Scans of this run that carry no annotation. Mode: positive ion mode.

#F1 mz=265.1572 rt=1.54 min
'165.102' '1.00'
'134.943' '0.88'
'236.954' '0.61'
'199.929' '0.52'
'208.933' '0.48'
'229.914' '0.46'
'240.017' '0.46'
'220.932' '0.44'
'216.918' '0.43'
'185.906' '0.41'

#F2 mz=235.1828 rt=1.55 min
'200.926' '1.00'
'198.922' '0.53'
'182.938' '0.47'
'218.935' '0.46'
'197.900' '0.35'
'168.927' '0.32'
'181.920' '0.30'
'183.919' '0.30'
'170.962' '0.30'
'212.915' '0.30'

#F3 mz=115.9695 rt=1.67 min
'88.488' '1.00'
'87.965' '0.81'
'110.977' '0.59'

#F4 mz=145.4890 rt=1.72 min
'133.981' '1.00'
'124.015' '0.53'
'124.975' '0.52'
'142.988' '0.46'
'115.969' '0.40'
'134.944' '0.39'
'97.961' '0.31'
'106.963' '0.30'
'106.006' '0.28'
'117.933' '0.26'

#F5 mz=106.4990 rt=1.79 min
'97.990' '1.00'
'52.565' '0.08'

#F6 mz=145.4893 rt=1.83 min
'133.980' '1.00'
'124.975' '1.00'
'142.987' '0.59'
'115.969' '0.47'
'106.007' '0.45'
'143.982' '0.33'
'116.968' '0.28'
'104.012' '0.27'
'137.991' '0.27'
'125.979' '0.27'

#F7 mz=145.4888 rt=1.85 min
'133.980' '1.00'
'115.969' '0.87'
'124.019' '0.76'
'142.987' '0.61'
'124.975' '0.60'
'88.955' '0.57'
'106.966' '0.49'
'134.944' '0.48'
'116.935' '0.42'
'97.958' '0.40'

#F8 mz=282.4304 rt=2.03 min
'269.923' '1.00'
'215.888' '0.77'
'227.876' '0.77'
'230.932' '0.75'
'245.903' '0.66'
'242.905' '0.54'
'224.914' '0.50'
'244.926' '0.50'
'260.914' '0.49'
'227.923' '0.48'

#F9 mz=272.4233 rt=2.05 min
'239.943' '1.00'
'223.936' '0.78'
'172.966' '0.70'
'226.927' '0.68'
'203.878' '0.66'
'253.955' '0.65'
'214.921' '0.65'
'121.028' '0.63'
'259.126' '0.62'
'242.924' '0.61'

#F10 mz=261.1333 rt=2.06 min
'218.941' '1.00'
'236.949' '0.93'
'156.936' '0.70'
'124.971' '0.67'
'133.978' '0.59'
'142.990' '0.59'
'238.926' '0.42'
'244.941' '0.41'
'243.927' '0.39'
'115.969' '0.39'

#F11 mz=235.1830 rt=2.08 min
'183.912' '1.00'
'168.928' '0.92'
'198.918' '0.91'
'200.927' '0.77'
'218.938' '0.53'
'182.934' '0.48'
'146.921' '0.47'
'164.926' '0.44'
'116.935' '0.43'
'191.946' '0.42'

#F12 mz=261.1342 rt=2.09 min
'133.979' '1.00'
'218.938' '0.73'
'236.951' '0.72'
'142.987' '0.64'
'143.999' '0.58'
'115.969' '0.55'
'124.975' '0.54'
'237.891' '0.42'
'155.946' '0.41'
'152.956' '0.40'

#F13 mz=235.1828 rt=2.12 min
'200.931' '1.00'
'201.926' '0.98'
'183.914' '0.86'
'196.934' '0.74'
'213.945' '0.67'
'192.954' '0.62'
'232.902' '0.58'
'162.903' '0.57'
'200.950' '0.56'
'216.931' '0.56'

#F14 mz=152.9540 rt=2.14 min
'134.945' '1.00'
'152.951' '0.56'
'124.015' '0.20'
'118.934' '0.20'
'136.105' '0.19'
'145.954' '0.18'
'121.079' '0.17'
'137.109' '0.17'
'116.933' '0.16'
'88.953' '0.14'

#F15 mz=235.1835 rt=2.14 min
'200.930' '1.00'
'216.937' '0.85'
'168.928' '0.70'
'180.928' '0.70'
'96.929' '0.60'
'222.924' '0.59'
'140.923' '0.57'
'193.940' '0.57'
'209.946' '0.57'
'154.931' '0.56'

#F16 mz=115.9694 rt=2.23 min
'106.967' '1.00'
'115.969' '0.73'
'107.966' '0.71'
'100.938' '0.51'

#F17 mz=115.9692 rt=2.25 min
'90.471' '1.00'
'80.541' '0.65'

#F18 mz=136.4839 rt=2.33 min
'134.945' '1.00'
'115.969' '0.61'
'133.982' '0.56'
'106.963' '0.53'
'116.933' '0.47'
'124.976' '0.44'
'120.944' '0.31'
'116.969' '0.27'
'125.976' '0.27'
'134.978' '0.23'

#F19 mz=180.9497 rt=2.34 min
'116.933' '1.00'
'97.967' '0.48'
'133.988' '0.46'
'142.954' '0.46'
'106.965' '0.44'
'152.955' '0.42'
'133.907' '0.42'
'112.995' '0.39'
'168.927' '0.39'
'144.960' '0.36'

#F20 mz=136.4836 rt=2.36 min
'134.943' '1.00'
'106.963' '0.41'
'97.957' '0.40'
'115.969' '0.38'
'116.933' '0.30'
'133.980' '0.26'
'124.974' '0.23'
'107.963' '0.23'
'91.057' '0.21'
'89.953' '0.21'

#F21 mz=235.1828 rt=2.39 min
'218.939' '1.00'
'186.939' '0.72'
'200.929' '0.72'
'183.917' '0.69'
'167.916' '0.52'
'219.944' '0.50'
'192.962' '0.48'
'173.930' '0.47'
'182.939' '0.43'
'205.903' '0.42'

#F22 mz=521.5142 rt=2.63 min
'498.487' '1.00'
'451.496' '0.93'
'395.484' '0.88'
'424.482' '0.86'
'421.104' '0.71'
'121.107' '0.64'
'421.141' '0.59'
'480.491' '0.59'
'519.175' '0.58'
'381.826' '0.57'

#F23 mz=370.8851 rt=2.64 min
'336.870' '1.00'
'303.898' '0.97'
'354.884' '0.89'
'200.034' '0.59'
'296.852' '0.58'
'308.922' '0.58'
'314.071' '0.58'
'329.894' '0.58'
'258.146' '0.58'
'332.041' '0.58'

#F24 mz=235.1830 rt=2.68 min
'200.930' '1.00'
'150.067' '0.97'
'149.060' '0.91'
'231.946' '0.65'
'176.895' '0.58'
'168.925' '0.57'
'152.950' '0.56'
'164.924' '0.54'
'204.927' '0.54'
'216.937' '0.54'

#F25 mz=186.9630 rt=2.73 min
'146.060' '1.00'
'142.024' '0.91'
'140.959' '0.83'
'174.974' '0.73'
'142.990' '0.69'
'123.962' '0.59'
'163.967' '0.58'
'145.025' '0.57'
'97.957' '0.56'
'148.046' '0.54'

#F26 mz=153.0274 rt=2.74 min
'134.945' '1.00'
'116.932' '0.78'
'151.135' '0.51'
'146.059' '0.49'
'136.112' '0.39'
'127.023' '0.36'
'117.932' '0.33'
'124.008' '0.27'
'144.052' '0.27'
'110.013' '0.26'

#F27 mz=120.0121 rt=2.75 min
'107.073' '1.00'
'106.066' '0.96'
'116.931' '0.49'
'115.948' '0.14'

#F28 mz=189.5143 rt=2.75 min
'134.942' '1.00'
'112.087' '0.57'
'163.962' '0.57'
'116.006' '0.54'
'171.983' '0.53'
'134.097' '0.50'
'114.930' '0.49'
'162.020' '0.47'
'121.967' '0.46'
'153.022' '0.46'

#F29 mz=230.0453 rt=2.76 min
'155.923' '1.00'
'200.943' '0.78'
'159.034' '0.67'
'194.912' '0.65'
'211.061' '0.60'
'107.049' '0.59'
'138.071' '0.56'
'141.023' '0.50'
'173.935' '0.50'
'146.912' '0.48'

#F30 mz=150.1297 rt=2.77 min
'135.104' '1.00'
'134.099' '0.52'
'150.127' '0.21'
'136.107' '0.18'
'120.083' '0.13'
'116.933' '0.13'
'118.966' '0.13'
'115.056' '0.12'
'107.079' '0.11'
'95.073' '0.09'
